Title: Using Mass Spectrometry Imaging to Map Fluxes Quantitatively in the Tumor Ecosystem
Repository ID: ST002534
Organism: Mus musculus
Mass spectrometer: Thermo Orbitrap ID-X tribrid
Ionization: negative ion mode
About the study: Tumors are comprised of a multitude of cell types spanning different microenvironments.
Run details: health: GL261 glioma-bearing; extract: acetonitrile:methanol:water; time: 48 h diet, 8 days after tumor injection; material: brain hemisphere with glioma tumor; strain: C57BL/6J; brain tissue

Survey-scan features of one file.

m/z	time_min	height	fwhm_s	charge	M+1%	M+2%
340.986	4.91	4.3e3	11	-	-	-
168.018	4.91	3.5e3	7	-	-	-
377.058	4.91	3.0e3	11	-	-	-
101.061	4.91	2.9e3	9	-	-	-
128.072	4.91	2.5e3	13	-	-	-
79.957	4.91	2.0e3	24	-	-	-
251.004	4.91	1.7e3	7	-	-	-
96.960	4.91	1.4e3	72	-	-	-
122.967	4.91	1.4e3	54	-	-	-
174.017	4.94	1.1e4	13	-	-	-
92.022	4.94	6.6e3	13	-	-	-
174.955	4.94	5.0e3	54	-	-	-
173.082	4.94	4.9e3	15	-	-	-
130.087	4.94	4.7e3	7	-	-	-
230.017	4.94	4.4e3	13	-	-	-
258.921	4.94	3.7e3	58	-	-	-
149.046	4.94	3.2e3	11	-	-	-
337.898	4.94	2.7e3	30	-	-	-
290.037	4.94	2.0e3	9	-	-	-
234.932	4.94	1.7e3	21	-	-	-
293.891	4.94	1.6e3	45	-	-	-
235.950	4.94	1.6e3	45	-	-	-
174.962	4.94	1.4e3	43	-	-	-
175.025	4.97	1.0e4	9	-	-	-
157.123	4.97	6.9e3	48	-	-	-
192.023	4.97	3.2e3	52	-	-	-
237.950	4.97	1.9e3	19	-	-	-
358.881	4.97	1.6e3	24	-	-	-
173.043	4.97	1.5e3	11	-	-	-
214.057	4.97	1.4e3	11	-	-	-
139.984	5.00	3.0e4	7	1	9	-
292.892	5.00	8.0e3	45	-	-	-
784.150	5.00	7.9e3	13	1	36	13
125.900	5.00	7.6e3	28	-	-	-
391.571	5.00	5.6e3	11	2	39	-
147.028	5.00	4.7e3	34	-	-	-
304.034	5.00	4.4e3	7	-	-	-
233.924	5.00	3.6e3	48	-	-	-
87.003	5.00	2.8e3	24	-	-	-
116.934	5.00	2.3e3	22	-	-	-
191.016	5.00	2.3e3	37	-	-	-
333.012	5.00	2.2e3	13	-	-	-
171.139	5.00	2.1e3	15	-	-	-
300.040	5.00	1.9e3	11	-	-	-
255.229	5.00	1.9e3	15	-	-	-
202.083	5.00	1.4e3	11	-	-	-
632.174	5.00	1.4e3	11	-	-	-
336.899	5.04	9.9e3	56	-	-	-
155.947	5.04	8.8e3	37	-	-	-
276.932	5.04	6.9e3	61	-	-	-
105.936	5.04	6.5e3	9	-	-	-
174.957	5.04	6.0e3	43	-	-	-
145.051	5.04	4.1e3	15	-	-	-
474.843	5.04	4.1e3	32	1	40	30
176.929	5.04	4.1e3	37	-	-	-
396.866	5.04	3.6e3	36	-	-	-
170.997	5.04	3.2e3	54	-	-	-
169.098	5.04	3.2e3	50	-	-	-
785.149	5.04	2.9e3	13	1	36	-
139.983	5.04	2.8e3	13	-	-	-
91.040	5.04	2.7e3	28	-	-	-
80.975	5.04	2.6e3	41	-	-	-
134.973	5.04	2.6e3	36	-	-	-
107.934	5.04	2.6e3	28	-	-	-
390.981	5.04	2.3e3	13	-	-	-
102.020	5.04	2.3e3	19	-	-	-
236.930	5.04	1.8e3	11	-	-	-
129.056	5.04	1.7e3	23	-	-	-
473.846	5.04	1.6e3	24	-	-	-
372.970	5.04	1.4e3	52	-	-	-
360.071	5.04	1.4e3	9	-	-	-
96.977	5.07	2.4e4	23	-	-	-
114.055	5.07	1.8e4	11	1	13	-
245.038	5.07	1.3e4	11	-	-	-
194.940	5.07	1.0e4	17	-	-	-
586.095	5.07	6.8e3	9	1	27	-
414.876	5.07	4.6e3	34	1	42	23
96.985	5.07	4.3e3	32	-	-	-
240.047	5.07	3.5e3	9	-	-	-
148.033	5.07	3.1e3	49	-	-	-
288.021	5.07	2.9e3	9	-	-	-
335.902	5.07	2.5e3	28	-	-	-
236.953	5.07	2.3e3	49	-	-	-
143.108	5.07	2.2e3	69	-	-	-
74.025	5.07	2.2e3	15	-	-	-
307.067	5.07	1.8e3	13	-	-	-
338.895	5.07	1.7e3	50	-	-	-
95.025	5.07	1.6e3	69	-	-	-
305.045	5.07	1.6e3	19	-	-	-
113.036	5.07	1.4e3	32	-	-	-
154.049	5.07	1.4e3	8	-	-	-
77.970	5.10	9.3e3	37	-	-	-
115.059	5.10	7.0e3	8	-	-	-
114.936	5.10	6.9e3	37	-	-	-
100.986	5.10	6.0e3	32	-	-	-
419.009	5.10	5.1e3	13	-	-	-
131.046	5.10	4.9e3	8	-	-	-
496.985	5.10	3.9e3	9	-	-	-
132.929	5.10	3.6e3	67	-	-	-
245.114	5.10	2.5e3	34	-	-	-
80.965	5.10	2.4e3	8	-	-	-
232.094	5.10	2.3e3	13	-	-	-
437.070	5.10	2.2e3	8	-	-	-
210.034	5.10	1.6e3	41	-	-	-
366.035	5.10	1.4e3	24	-	-	-
250.037	5.10	1.4e3	13	-	-	-
209.067	5.10	1.4e3	9	-	-	-
267.025	5.13	6.0e3	11	-	-	-
191.067	5.13	5.4e3	11	-	-	-
196.062	5.13	3.3e3	11	-	-	-
152.996	5.13	1.7e3	9	-	-	-
292.544	5.13	1.4e3	11	-	-	-
245.037	5.16	7.6e3	11	-	-	-
117.019	5.16	6.0e3	15	-	-	-
92.022	5.16	5.4e3	8	1	14	-
426.995	5.16	1.9e3	9	-	-	-
159.029	5.16	1.7e3	8	-	-	-
195.048	5.19	9.7e3	13	-	-	-
166.975	5.19	4.6e3	11	-	-	-
195.047	5.19	3.0e3	9	-	-	-
89.941	5.19	1.5e3	56	-	-	-
174.017	5.22	2.9e4	17	-	-	-
199.001	5.22	1.2e4	11	-	-	-
96.970	5.22	7.0e3	13	-	-	-
304.067	5.22	4.7e3	8	-	-	-
474.845	5.22	3.5e3	13	1	32	-
364.985	5.22	3.1e3	39	-	-	-
276.979	5.22	2.3e3	9	-	-	-
166.957	5.22	2.3e3	37	-	-	-
377.002	5.22	2.2e3	8	-	-	-
299.025	5.22	1.9e3	9	-	-	-
159.030	5.22	1.8e3	8	-	-	-
256.050	5.22	1.5e3	17	-	-	-
101.024	5.26	3.1e4	68	-	-	-
235.954	5.26	2.5e4	50	-	-	-
232.925	5.26	2.1e4	59	-	-	-
426.288	5.26	9.9e3	19	-	-	-
155.947	5.26	8.0e3	17	-	-	-
99.926	5.26	6.9e3	24	-	-	-
156.944	5.26	4.7e3	56	-	-	-
234.932	5.26	1.8e3	9	-	-	-
201.077	5.26	1.4e3	17	-	-	-
222.098	5.29	2.6e4	8	-	-	-
93.001	5.29	2.5e4	123	-	-	-
87.009	5.29	1.8e4	58	-	-	-
75.962	5.29	1.6e4	31	-	-	-
105.936	5.29	1.1e4	13	-	-	-
83.025	5.29	9.9e3	11	-	-	-
88.040	5.29	6.2e3	9	-	-	-
102.056	5.29	4.9e3	9	-	-	-
168.078	5.29	4.8e3	11	-	-	-
75.009	5.29	4.6e3	28	-	-	-
145.014	5.29	2.9e3	26	-	-	-
80.975	5.29	2.7e3	33	-	-	-
102.020	5.29	2.1e3	13	-	-	-
209.030	5.32	2.3e4	30	-	-	-
99.009	5.32	1.1e4	11	-	-	-
73.029	5.32	8.4e3	8	-	-	-
321.049	5.32	6.4e3	11	-	-	-
171.030	5.32	6.1e3	11	-	-	-
173.009	5.32	5.4e3	22	-	-	-
156.946	5.32	5.3e3	61	-	-	-
157.036	5.32	5.1e3	7	-	-	-
242.052	5.32	3.9e3	11	-	-	-
93.035	5.32	3.6e3	7	-	-	-
141.017	5.32	3.2e3	11	-	-	-
401.058	5.32	2.6e3	50	-	-	-
211.084	5.32	2.5e3	13	-	-	-
80.965	5.32	2.5e3	24	-	-	-
93.009	5.32	2.3e3	43	-	-	-
296.972	5.32	1.5e3	7	-	-	-
206.103	5.35	1.5e4	7	-	-	-
354.032	5.35	1.1e4	9	-	-	-
111.009	5.35	9.7e3	28	-	-	-
187.109	5.35	6.3e3	11	-	-	-
92.022	5.35	6.1e3	24	-	-	-
185.007	5.35	4.6e3	11	-	-	-
211.001	5.35	3.1e3	13	-	-	-
116.035	5.35	2.8e3	24	-	-	-
283.078	5.35	2.5e3	9	-	-	-
91.030	5.35	2.5e3	13	-	-	-
143.035	5.35	2.2e3	24	-	-	-
361.007	5.35	1.5e3	9	-	-	-
341.172	5.38	3.1e4	7	1	14	-
181.070	5.38	2.9e4	9	1	7	-
202.049	5.38	2.5e4	11	1	3	-
96.978	5.38	2.3e4	26	-	-	-
73.029	5.38	9.8e3	7	-	-	-
119.050	5.38	6.8e3	7	-	-	-
163.040	5.38	6.2e3	11	-	-	-
83.014	5.38	5.7e3	13	-	-	-
262.130	5.38	5.5e3	7	-	-	-
180.063	5.38	5.3e3	17	-	-	-
502.279	5.38	4.7e3	7	-	-	-
347.103	5.38	4.7e3	11	-	-	-
330.061	5.38	4.6e3	11	-	-	-
348.087	5.38	4.4e3	9	-	-	-
99.020	5.38	3.6e3	63	-	-	-
146.046	5.38	3.5e3	30	-	-	-
383.123	5.38	2.9e3	7	-	-	-
74.025	5.38	2.7e3	21	-	-	-
363.154	5.38	2.1e3	7	-	-	-
391.154	5.38	2.0e3	7	-	-	-
304.080	5.38	1.9e3	7	-	-	-
237.062	5.38	1.8e3	9	-	-	-
390.098	5.38	1.7e3	9	-	-	-
166.044	5.38	1.6e3	9	-	-	-
225.038	5.38	1.5e3	9	-	-	-
327.160	5.38	1.5e3	7	-	-	-
160.061	5.38	1.4e3	7	-	-	-
123.902	5.41	2.8e4	63	-	-	-
157.037	5.41	2.0e4	9	-	-	-
177.028	5.41	7.7e3	7	-	-	-
220.119	5.41	5.6e3	11	-	-	-
160.098	5.41	4.4e3	9	-	-	-
132.868	5.41	4.4e3	36	-	-	-
159.078	5.41	2.8e3	9	-	-	-
469.203	5.41	2.5e3	6	-	-	-
89.026	5.41	2.2e3	9	-	-	-
180.061	5.41	1.8e3	9	-	-	-
178.108	5.41	1.8e3	9	-	-	-
218.078	5.41	1.7e3	11	-	-	-
159.066	5.41	1.6e3	28	-	-	-
290.089	5.44	6.4e3	13	-	-	-
99.045	5.44	2.6e3	7	-	-	-
294.029	5.44	2.3e3	18	-	-	-
484.131	5.47	9.2e3	13	1	27	-
512.164	5.47	5.6e3	9	-	-	-
158.119	5.47	4.6e3	9	-	-	-
212.835	5.47	3.7e3	24	-	-	-
178.032	5.47	2.2e3	9	-	-	-
136.863	5.47	2.2e3	11	-	-	-
203.834	5.47	2.1e3	16	-	-	-
143.071	5.47	1.5e3	33	-	-	-
89.024	5.50	2.7e4	7	-	-	-
116.934	5.50	5.0e3	28	-	-	-
483.126	5.50	2.4e3	7	-	-	-
320.093	5.50	2.1e3	9	-	-	-
230.067	5.50	1.7e3	9	-	-	-
205.072	5.50	1.6e3	24	-	-	-
132.868	5.53	1.7e4	7	-	-	-
358.046	5.53	1.6e4	11	-	-	-
350.049	5.53	1.5e4	13	-	-	-
484.133	5.53	1.1e4	7	1	22	-
125.900	5.53	1.1e4	37	-	-	-
114.936	5.53	1.0e4	22	-	-	-
173.495	5.53	9.5e3	16	-	-	-
111.009	5.53	7.7e3	16	-	-	-
107.934	5.53	6.7e3	28	-	-	-
212.835	5.53	5.5e3	9	-	-	-
393.013	5.53	5.2e3	11	-	-	-
132.929	5.53	4.3e3	13	-	-	-
175.008	5.53	3.7e3	11	-	-	-
194.869	5.53	3.4e3	13	-	-	-
175.012	5.53	3.3e3	16	-	-	-
74.991	5.53	3.2e3	20	-	-	-
351.045	5.53	3.2e3	13	-	-	-
506.114	5.53	3.1e3	7	-	-	-
375.003	5.53	2.9e3	7	-	-	-
175.037	5.53	2.9e3	14	-	-	-
365.036	5.53	2.9e3	11	-	-	-
437.020	5.53	2.8e3	9	-	-	-
470.062	5.53	2.6e3	11	-	-	-
434.953	5.53	2.3e3	9	-	-	-
175.005	5.53	1.7e3	15	-	-	-
175.720	5.53	1.3e3	11	-	-	-
123.902	5.56	2.8e4	13	-	-	-
87.008	5.56	2.3e4	14	-	-	-
105.936	5.56	1.8e4	20	-	-	-
253.002	5.56	1.4e4	14	-	-	-
99.009	5.56	1.1e4	18	-	-	-
128.035	5.56	1.1e4	9	-	-	-
234.992	5.56	9.4e3	13	-	-	-
130.931	5.56	8.7e3	26	-	-	-
71.014	5.56	7.8e3	20	-	-	-
127.897	5.56	5.6e3	35	-	-	-
134.866	5.56	5.0e3	14	-	-	-
214.833	5.56	3.9e3	18	-	-	-
196.867	5.56	3.7e3	15	-	-	-
571.052	5.56	3.5e3	11	-	-	-
136.863	5.56	3.4e3	11	-	-	-
389.013	5.56	3.4e3	13	-	-	-
174.333	5.56	2.1e3	13	-	-	-
127.004	5.56	2.0e3	14	-	-	-
272.924	5.56	1.5e3	14	-	-	-
221.801	5.56	1.5e3	11	-	-	-
351.050	5.59	2.1e4	11	-	-	-
175.019	5.59	1.7e4	13	1	10	-
351.047	5.59	1.0e4	13	-	-	-
134.865	5.59	7.4e3	13	-	-	-
102.056	5.59	6.9e3	16	-	-	-
113.024	5.59	5.2e3	14	-	-	-
175.016	5.59	5.0e3	14	-	-	-
75.009	5.59	4.6e3	19	-	-	-
116.072	5.59	4.3e3	26	-	-	-
87.004	5.59	4.1e3	32	-	-	-
175.015	5.59	3.4e3	14	-	-	-
257.007	5.59	3.2e3	11	-	-	-
91.040	5.59	2.9e3	11	-	-	-
142.051	5.59	2.3e3	11	-	-	-
82.030	5.59	2.1e3	40	-	-	-
216.830	5.59	2.0e3	11	-	-	-
86.025	5.59	1.4e3	14	-	-	-
173.045	5.59	1.4e3	47	-	-	-
126.905	5.62	2.3e4	82	-	-	-
372.032	5.62	1.6e4	13	-	-	-
197.007	5.62	1.6e4	13	-	-	-
385.062	5.62	1.4e4	18	1	14	-
365.090	5.62	1.0e4	9	-	-	-
174.957	5.62	9.8e3	43	-	-	-
156.946	5.62	7.1e3	35	-	-	-
278.999	5.62	5.5e3	16	-	-	-
155.002	5.62	3.6e3	26	-	-	-
434.954	5.62	3.4e3	13	-	-	-
386.113	5.62	3.1e3	16	-	-	-
175.034	5.62	2.6e3	15	-	-	-
102.020	5.62	2.4e3	14	-	-	-
364.093	5.62	2.0e3	9	-	-	-
113.036	5.62	1.9e3	15	-	-	-
159.066	5.62	1.8e3	15	-	-	-
157.014	5.62	1.8e3	11	-	-	-
278.002	5.62	1.7e3	13	-	-	-
562.144	5.62	1.7e3	11	-	-	-
201.021	5.62	1.7e3	11	-	-	-
163.061	5.62	1.4e3	18	-	-	-
259.008	5.62	1.4e3	18	-	-	-
367.052	5.65	2.1e4	20	1	14	-
356.976	5.65	1.0e4	11	-	-	-
98.025	5.65	5.6e3	111	-	-	-
121.029	5.65	3.8e3	24	-	-	-
253.093	5.65	3.4e3	11	-	-	-
395.021	5.65	2.7e3	9	-	-	-
379.086	5.65	2.7e3	11	-	-	-
129.056	5.65	2.1e3	46	-	-	-
355.980	5.65	2.1e3	18	-	-	-
174.041	5.65	2.0e3	13	-	-	-
288.120	5.68	1.1e4	11	-	-	-
238.017	5.68	4.7e3	16	-	-	-
263.071	5.68	4.3e3	15	-	-	-
203.054	5.68	3.9e3	11	-	-	-
352.962	5.68	3.3e3	13	-	-	-
274.950	5.68	2.6e3	16	-	-	-
234.923	5.68	2.4e3	18	-	-	-
96.977	5.71	1.8e4	8	-	-	-
194.906	5.71	9.1e3	11	-	-	-
572.081	5.71	7.3e3	13	1	23	-
194.940	5.71	6.9e3	8	-	-	-
99.926	5.71	5.2e3	13	-	-	-
173.093	5.71	3.8e3	11	-	-	-
330.980	5.71	3.7e3	19	-	-	-
129.019	5.75	2.8e4	8	1	6	-
173.957	5.75	6.5e3	8	1	20	-
159.030	5.75	6.2e3	8	-	-	-
78.967	5.75	5.3e3	10	-	-	-
176.929	5.75	4.4e3	8	-	-	-
92.025	5.75	3.0e3	9	-	-	-
80.975	5.75	2.9e3	15	-	-	-
91.030	5.75	1.7e3	23	-	-	-
93.973	5.75	1.6e3	10	-	-	-
122.967	5.75	1.4e3	8	-	-	-
101.024	5.78	2.1e4	26	1	4	-
75.962	5.78	1.5e4	42	-	-	-
155.947	5.78	1.1e4	10	-	-	-
83.025	5.78	9.2e3	17	-	-	-
172.955	5.78	9.2e3	11	-	-	-
100.986	5.78	7.5e3	15	-	-	-
174.955	5.78	5.5e3	10	-	-	-
198.954	5.78	4.5e3	13	-	-	-
130.087	5.78	4.2e3	17	-	-	-
157.014	5.78	3.7e3	13	-	-	-
166.957	5.78	3.1e3	11	-	-	-
236.005	5.78	2.9e3	11	-	-	-
91.040	5.78	2.8e3	10	-	-	-
134.973	5.78	2.7e3	10	-	-	-
149.045	5.78	2.4e3	8	-	-	-
74.991	5.78	2.1e3	17	-	-	-
396.865	5.78	2.0e3	11	-	-	-
358.880	5.78	2.0e3	10	-	-	-
275.935	5.78	1.8e3	10	-	-	-
258.921	5.78	1.8e3	13	-	-	-
209.067	5.78	1.5e3	17	-	-	-
272.062	5.78	1.5e3	6	-	-	-
366.035	5.78	1.4e3	10	-	-	-
114.020	5.78	1.3e3	15	-	-	-
232.925	5.81	2.6e4	11	-	-	-
254.016	5.81	2.5e4	15	1	6	-
112.052	5.81	2.1e4	33	-	-	-
159.030	5.81	9.5e3	10	-	-	-
336.899	5.81	8.1e3	11	1	26	15
310.902	5.81	8.0e3	8	-	-	-
292.892	5.81	7.8e3	10	-	-	-
156.944	5.81	6.0e3	11	-	-	-
276.932	5.81	5.4e3	11	-	-	-
135.030	5.81	5.1e3	19	-	-	-
144.975	5.81	3.9e3	11	-	-	-
267.072	5.81	3.7e3	21	-	-	-
414.876	5.81	3.4e3	10	-	-	-
364.985	5.81	3.4e3	10	-	-	-
234.933	5.81	3.2e3	10	-	-	-
236.953	5.81	3.2e3	10	-	-	-
